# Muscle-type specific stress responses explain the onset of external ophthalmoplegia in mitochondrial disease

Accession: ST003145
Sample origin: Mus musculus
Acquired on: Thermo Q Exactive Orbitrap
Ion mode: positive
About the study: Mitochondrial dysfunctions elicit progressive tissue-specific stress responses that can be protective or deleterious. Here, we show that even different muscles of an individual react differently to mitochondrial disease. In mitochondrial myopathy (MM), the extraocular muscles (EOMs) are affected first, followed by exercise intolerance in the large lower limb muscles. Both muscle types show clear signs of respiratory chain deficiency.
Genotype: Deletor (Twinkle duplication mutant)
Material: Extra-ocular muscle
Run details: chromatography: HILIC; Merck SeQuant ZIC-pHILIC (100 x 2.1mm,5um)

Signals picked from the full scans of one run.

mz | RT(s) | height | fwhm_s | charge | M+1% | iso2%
59.061 | 265 | 1.9e6 | 15 | - | - | -
140.082 | 265 | 6.3e5 | 11 | - | - | -
116.071 | 265 | 6.0e5 | 33 | - | - | -
219.086 | 265 | 5.2e5 | 12 | - | - | -
210.135 | 265 | 4.2e5 | 13 | - | - | -
158.081 | 265 | 4.0e5 | 53 | - | - | -
174.149 | 265 | 3.4e5 | 29 | - | - | -
168.102 | 265 | 3.1e5 | 16 | - | - | -
123.060 | 265 | 2.7e5 | 11 | - | - | -
179.091 | 265 | 2.7e5 | 11 | - | - | -
193.134 | 265 | 2.6e5 | 53 | - | - | -
172.133 | 265 | 2.5e5 | 26 | - | - | -
208.133 | 265 | 2.2e5 | 11 | - | - | -
400.218 | 265 | 2.0e5 | 9 | - | - | -
149.023 | 265 | 1.7e5 | 58 | - | - | -
169.122 | 265 | 1.5e5 | 20 | - | - | -
180.102 | 265 | 1.4e5 | 35 | - | - | -
245.150 | 265 | 1.4e5 | 44 | - | - | -
169.097 | 265 | 1.3e5 | 12 | - | - | -
280.154 | 265 | 1.1e5 | 8 | - | - | -
157.097 | 265 | 1.1e5 | 30 | - | - | -
82.065 | 265 | 9.6e4 | 35 | - | - | -
155.107 | 265 | 9.5e4 | 33 | - | - | -
96.044 | 265 | 9.4e4 | 14 | - | - | -
84.044 | 265 | 9.0e4 | 19 | - | - | -
196.126 | 265 | 8.5e4 | 25 | - | - | -
114.055 | 265 | 8.4e4 | 13 | - | - | -
103.075 | 265 | 8.2e4 | 9 | - | - | -
381.384 | 265 | 8.1e4 | 8 | - | - | -
372.186 | 266 | 1.2e6 | 13 | 1 | 20 | 6
377.142 | 266 | 1.1e6 | 14 | 1 | 18 | -
212.103 | 266 | 2.6e5 | 21 | - | - | -
203.139 | 266 | 1.9e5 | 12 | - | - | -
216.123 | 266 | 1.3e5 | 57 | - | - | -
185.081 | 266 | 1.1e5 | 21 | - | - | -
262.144 | 266 | 7.8e4 | 23 | - | - | -
337.149 | 267 | 1.8e6 | 12 | 1 | 18 | -
393.116 | 267 | 9.7e5 | 13 | 1 | 16 | -
196.118 | 267 | 5.0e5 | 12 | - | - | -
186.222 | 267 | 1.3e5 | 22 | - | - | -
